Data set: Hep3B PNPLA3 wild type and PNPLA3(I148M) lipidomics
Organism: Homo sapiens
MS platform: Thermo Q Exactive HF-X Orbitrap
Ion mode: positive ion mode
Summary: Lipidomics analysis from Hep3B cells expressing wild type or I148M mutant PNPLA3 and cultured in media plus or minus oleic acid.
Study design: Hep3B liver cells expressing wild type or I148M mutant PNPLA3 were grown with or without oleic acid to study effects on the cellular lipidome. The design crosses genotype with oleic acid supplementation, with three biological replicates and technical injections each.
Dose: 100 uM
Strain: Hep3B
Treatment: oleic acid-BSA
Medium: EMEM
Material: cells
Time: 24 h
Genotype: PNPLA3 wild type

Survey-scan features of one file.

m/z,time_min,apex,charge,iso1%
639.5824,8.80,1.2e6,1,45
657.5930,8.81,4.7e6,1,49
747.6769,8.83,5.5e5,-,-
637.6242,8.87,1.3e6,1,42
290.2689,8.87,5.4e5,-,-
843.5145,8.89,2.9e6,1,53
821.5325,8.90,5.6e6,1,44
900.5595,8.90,4.0e6,1,48
623.5031,8.90,3.0e6,1,45
883.5330,8.90,1.5e6,1,38
803.5195,8.90,1.0e6,1,33
712.5270,8.90,9.2e5,1,45
865.4961,8.90,5.7e5,1,48
702.5064,8.92,2.3e6,1,43
750.5650,8.92,1.7e6,1,44
878.5695,8.92,1.6e6,1,56
697.5253,8.93,4.3e6,1,38
352.2456,8.95,5.8e5,1,30
848.5801,8.95,5.1e5,1,53
680.5775,9.04,5.1e5,-,-
760.6913,9.06,5.1e5,-,-
639.5823,9.08,1.1e6,1,47
679.5755,9.10,1.1e6,-,-
808.5128,9.10,6.6e5,1,59
657.5925,9.12,4.2e6,1,49
706.4801,9.12,2.2e6,1,42
776.5780,9.12,1.3e6,1,42
800.5193,9.13,1.1e6,1,53
690.5051,9.13,7.0e5,1,47
684.6116,9.15,1.2e6,-,-
637.6244,9.15,1.2e6,1,48
531.4076,9.15,5.1e5,1,41
674.6199,9.16,6.6e5,-,-
696.1550,9.16,5.0e5,-,-
764.5440,9.17,1.7e6,1,41
311.2578,9.17,1.1e6,-,-
747.5172,9.17,6.0e5,1,46
707.0261,9.17,5.2e5,-,-
728.5220,9.19,4.8e6,1,50
700.4887,9.19,3.9e6,1,41
814.5586,9.19,2.1e6,1,47
361.2734,9.21,8.9e5,1,30
758.4731,9.21,6.8e5,-,-
797.5319,9.21,5.6e5,-,-
683.6087,9.22,2.4e6,-,-
701.4900,9.22,1.6e6,-,-
825.5841,9.22,6.5e5,-,-
739.5140,9.22,5.6e5,-,-
824.5805,9.26,1.4e6,-,-
659.5127,9.26,8.8e5,1,33
682.5616,9.26,6.5e5,-,-
854.5691,9.28,4.6e6,1,60
766.5376,9.28,2.6e6,1,52
840.5741,9.31,1.3e6,1,59
1010.6625,9.31,7.4e5,1,51
387.2891,9.31,7.0e5,1,24
750.5425,9.34,7.5e5,-,-
634.4798,9.34,5.7e5,-,-
942.5819,9.36,1.0e6,1,62
1243.7511,9.36,6.3e5,1,87
717.5257,9.36,6.0e5,-,-
842.5088,9.36,5.4e5,-,-
900.5596,9.37,6.1e6,1,49
623.5030,9.37,3.9e6,1,44
784.4878,9.37,1.1e6,1,41
905.5158,9.37,9.2e5,1,60
826.5354,9.39,4.8e6,1,49
337.2734,9.39,1.7e6,1,24
883.5329,9.39,1.4e6,1,55
812.5231,9.39,9.8e5,1,65
621.4866,9.39,7.4e5,1,46
790.5573,9.40,2.4e6,1,54
716.5213,9.40,1.3e6,-,-
874.5573,9.40,1.1e6,1,60
850.5961,9.40,1.0e6,1,48
773.5308,9.40,9.3e5,1,43
848.5878,9.40,5.1e5,-,-
707.5314,9.45,2.8e6,-,-
727.5741,9.45,2.3e6,1,36
880.5854,9.45,1.9e6,1,57
662.4750,9.45,1.2e6,1,45
748.5539,9.46,1.0e6,-,-
710.0211,9.46,6.9e5,-,-
699.0871,9.46,6.8e5,-,-
776.5195,9.48,2.0e6,1,48
909.5480,9.49,2.7e6,1,56
649.5186,9.51,6.5e6,1,45
931.5293,9.51,1.4e6,1,52
742.4774,9.52,9.5e5,-,-
750.5076,9.52,8.3e5,1,51
682.4811,9.52,7.8e5,1,42
631.4902,9.52,6.9e5,1,41
749.5586,9.52,6.2e5,-,-
623.5025,9.55,1.0e6,-,-
830.4976,9.55,1.0e6,1,53
677.5590,9.57,2.8e6,1,43
608.4644,9.57,1.0e6,-,-
566.4185,9.57,7.6e5,1,42
708.4793,9.57,5.4e5,1,47
712.4912,9.58,2.9e6,1,44
